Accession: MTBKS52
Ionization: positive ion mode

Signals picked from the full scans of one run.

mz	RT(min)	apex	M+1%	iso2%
692.631	16.82	4.4e1	-	-
548.479	16.82	3.8e1	-	-
215.122	16.82	3.7e1	-	-
535.458	16.82	2.1e1	-	-
495.424	16.82	1.1e1	-	-
577.494	16.83	3.3e1	-	-
586.484	16.83	3.3e1	-	-
584.567	16.83	2.1e1	-	-
573.458	16.83	1.8e1	-	-
541.502	16.83	1.6e1	-	-
486.478	16.83	1.3e1	-	-
794.665	16.83	8.2e0	-	-
672.577	16.84	3.7e1	-	-
551.484	16.84	2.8e1	-	-
584.455	16.84	1.8e1	-	-
607.538	16.84	4.9e1	-	-
568.528	16.84	4.6e1	-	-
595.551	16.84	4.6e1	-	-
647.569	16.84	4.6e1	-	-
603.521	16.84	4.1e1	-	-
229.134	16.84	3.6e1	-	-
702.622	16.84	3.2e1	-	-
587.478	16.84	2.7e1	-	-
735.676	16.84	1.6e1	-	-
393.280	16.85	5.7e1	-	-
614.516	16.85	4.1e1	-	-
567.517	16.85	3.4e1	-	-
675.601	16.85	2.6e1	-	-
124.087	16.85	1.3e1	-	-
593.538	16.86	5.0e1	-	-
678.619	16.86	4.9e1	-	-
579.519	16.86	4.2e1	-	-
674.606	16.86	3.2e1	-	-
103.960	16.86	2.1e1	-	-
170.097	16.86	1.3e1	-	-
646.564	16.87	4.9e1	-	-
498.470	16.87	2.3e1	-	-
392.280	16.87	2.2e1	-	-
571.534	16.87	1.7e1	-	-
624.574	16.88	5.4e1	-	-
610.584	16.88	4.9e1	-	-
538.494	16.88	4.9e1	-	-
602.516	16.88	4.6e1	-	-
654.561	16.88	3.9e1	-	-
586.490	16.88	3.0e1	-	-
655.535	16.88	2.4e1	-	-
698.600	16.88	2.3e1	-	-
535.453	16.88	1.9e1	-	-
754.651	16.88	1.2e1	-	-
631.535	16.89	3.7e1	-	-
726.641	16.89	2.6e1	-	-
496.449	16.89	2.3e1	-	-
597.567	16.90	3.2e1	-	-
569.543	16.90	3.1e1	-	-
506.443	16.90	1.4e1	-	-
513.476	16.90	1.2e1	-	-
616.534	16.90	5.3e1	-	-
661.580	16.90	3.0e1	-	-
720.646	16.90	3.0e1	-	-
621.389	16.90	2.8e1	-	-
563.492	16.90	2.7e1	-	-
701.626	16.90	2.1e1	-	-
716.627	16.91	3.8e1	-	-
427.266	16.91	3.8e1	-	-
601.501	16.91	3.1e1	-	-
612.560	16.91	3.1e1	-	-
510.456	16.91	2.8e1	-	-
515.315	16.91	1.9e1	-	-
505.397	16.91	1.4e1	-	-
537.125	16.92	5.1e1	-	-
555.534	16.92	2.8e1	-	-
362.908	16.92	2.1e1	-	-
541.082	16.93	5.6e1	-	-
615.498	16.93	3.3e1	-	-
584.564	16.93	3.0e1	-	-
508.449	16.93	3.0e1	-	-
537.471	16.93	2.7e1	-	-
326.861	16.93	1.6e1	-	-
590.509	16.94	5.7e1	-	-
664.619	16.94	4.5e1	-	-
579.512	16.94	4.3e1	-	-
522.455	16.94	3.6e1	-	-
572.474	16.94	3.4e1	-	-
546.463	16.94	2.3e1	-	-
687.597	16.94	2.2e1	-	-
543.081	16.94	2.1e1	-	-
602.511	16.95	5.1e1	-	-
688.588	16.95	3.9e1	-	-
217.101	16.95	2.8e1	-	-
484.450	16.95	1.9e1	-	-
611.487	16.95	1.7e1	-	-
524.478	16.95	3.8e1	-	-
710.619	16.95	3.6e1	-	-
537.481	16.95	3.5e1	-	-
102.090	16.95	2.5e1	-	-
494.440	16.95	2.1e1	-	-
756.677	16.95	1.6e1	-	-
519.419	16.95	1.5e1	-	-
537.865	16.95	1.4e1	-	-
469.896	16.96	3.0e1	-	-
674.595	16.97	4.7e1	-	-
694.631	16.97	3.9e1	-	-
570.549	16.97	3.6e1	-	-
217.097	16.97	2.0e1	-	-
385.261	16.97	1.2e1	-	-
616.526	16.98	5.5e1	-	-
548.474	16.98	4.8e1	-	-
229.136	16.98	3.9e1	-	-
575.494	16.98	2.7e1	-	-
766.658	16.98	1.5e1	-	-
124.089	16.98	1.4e1	-	-
678.611	16.99	5.2e1	-	-
664.609	16.99	5.1e1	-	-
273.157	16.99	4.7e1	-	-
686.595	16.99	3.3e1	-	-
631.522	16.99	3.2e1	-	-
643.533	16.99	3.2e1	-	-
525.483	16.99	2.6e1	-	-
724.627	16.99	2.4e1	-	-
170.098	16.99	1.3e1	-	-
444.307	16.99	1.2e1	-	-
577.505	17.00	3.9e1	-	-
684.585	17.00	2.9e1	-	-
559.446	17.00	2.3e1	-	-
355.269	17.00	2.2e1	-	-
574.488	17.01	5.1e1	-	-
510.462	17.01	3.4e1	-	-
498.869	17.01	2.0e1	-	-
609.558	17.01	4.4e1	-	-
399.283	17.01	3.6e1	-	-
427.273	17.01	3.5e1	-	-
734.695	17.01	3.1e1	-	-
585.470	17.01	2.8e1	-	-
102.094	17.01	1.7e1	-	-
563.485	17.02	3.2e1	-	-
700.601	17.03	2.8e1	-	-
229.132	17.03	2.5e1	-	-
651.613	17.04	3.5e1	-	-
821.474	17.04	2.5e1	-	-
471.308	17.04	2.3e1	-	-
698.601	17.05	5.8e1	-	-
284.172	17.05	4.3e1	-	-
443.307	17.05	4.0e1	-	-
602.519	17.05	4.0e1	-	-
621.381	17.06	4.6e1	-	-
928.461	17.06	3.0e1	-	-
577.509	17.06	2.9e1	-	-
392.278	17.06	1.9e1	-	-
719.646	17.06	1.9e1	-	-
485.336	17.06	1.3e1	-	-
613.465	17.06	5.7e1	-	-
688.609	17.06	4.6e1	-	-
304.292	17.06	2.3e1	-	-
962.489	17.07	4.9e1	-	-
565.498	17.07	3.4e1	-	-
1066.485	17.07	3.3e1	-	-
714.622	17.07	3.0e1	-	-
720.664	17.07	3.0e1	-	-
921.349	17.07	1.6e1	-	-
1028.467	17.08	5.1e1	-	-
633.549	17.08	5.0e1	-	-
546.460	17.08	3.8e1	-	-
586.485	17.08	3.2e1	-	-
528.501	17.08	1.8e1	-	-
593.533	17.09	5.4e1	-	-
962.460	17.09	3.6e1	-	-
587.490	17.09	3.5e1	-	-
561.471	17.09	3.2e1	-	-
575.358	17.09	1.8e1	-	-
702.625	17.10	5.1e1	-	-
656.551	17.10	4.8e1	-	-
628.531	17.10	4.1e1	-	-
535.445	17.10	3.4e1	-	-
600.494	17.11	4.7e1	-	-
637.597	17.11	4.6e1	-	-
549.467	17.11	4.4e1	-	-
532.439	17.11	3.5e1	-	-
512.486	17.11	3.2e1	-	-
855.383	17.11	1.6e1	-	-
589.497	17.12	5.3e1	-	-
553.505	17.12	4.1e1	-	-
894.415	17.12	3.8e1	-	-
102.132	17.12	3.3e1	-	-
860.538	17.12	2.8e1	-	-
663.602	17.12	5.4e1	-	-
692.650	17.12	5.0e1	-	-
631.534	17.12	4.6e1	-	-
102.096	17.12	2.5e1	-	-
827.326	17.12	2.3e1	-	-
103.962	17.12	1.9e1	-	-
1066.464	17.12	1.9e1	-	-
670.560	17.13	3.7e1	-	-
915.383	17.13	3.3e1	-	-
556.547	17.13	2.7e1	-	-
506.436	17.13	2.4e1	-	-
530.792	17.13	1.8e1	-	-
257.128	17.13	1.7e1	-	-
124.093	17.13	1.3e1	-	-
577.509	17.14	4.6e1	-	-
615.501	17.14	4.3e1	-	-
